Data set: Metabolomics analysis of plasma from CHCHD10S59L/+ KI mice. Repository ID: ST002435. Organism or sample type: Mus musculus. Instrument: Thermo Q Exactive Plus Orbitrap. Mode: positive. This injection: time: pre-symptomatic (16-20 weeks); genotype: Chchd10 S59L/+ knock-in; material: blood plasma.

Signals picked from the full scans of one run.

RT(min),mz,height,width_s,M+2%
6.67,122.097,1.6e6,7,-
6.67,328.016,5.7e5,1,-
6.67,377.995,4.9e5,1,-
6.67,437.315,4.8e5,2,-
6.68,242.020,2.2e6,2,7
6.68,192.040,1.8e6,2,9
6.68,106.951,8.0e5,2,-
6.68,174.938,4.9e5,2,-
6.68,376.201,1.2e6,3,6
6.68,258.900,2.2e6,2,-
6.68,502.294,6.5e5,4,-
6.68,96.922,5.8e5,2,-
6.68,523.247,5.1e5,2,-
6.69,114.893,1.3e6,1,-
6.69,264.845,9.9e5,1,-
6.69,426.823,8.1e5,2,-
6.69,123.928,5.2e5,1,-
6.69,266.843,5.0e5,1,-
6.69,510.785,8.6e5,2,40
6.70,190.912,2.9e6,16,-
6.70,208.014,3.4e6,10,15
6.71,123.928,1.4e6,1,-
6.72,360.833,5.6e5,15,-
6.72,192.910,4.9e5,9,-
6.73,123.928,1.7e6,1,-
6.73,207.890,2.3e6,12,-
6.73,694.682,1.4e6,12,59
6.73,216.064,1.1e6,13,-
6.74,610.721,2.0e6,12,-
6.74,444.795,1.4e6,13,-
6.74,543.736,2.3e6,10,-
6.74,123.928,1.9e6,3,-
6.74,630.691,1.3e6,8,-
6.74,425.917,7.3e5,6,-
6.75,778.644,1.1e6,10,67
6.75,798.615,1.1e6,9,-
6.75,106.087,9.5e5,2,-
6.75,209.888,5.6e5,11,-
6.75,546.729,3.4e6,10,-
6.76,548.727,5.0e5,8,-
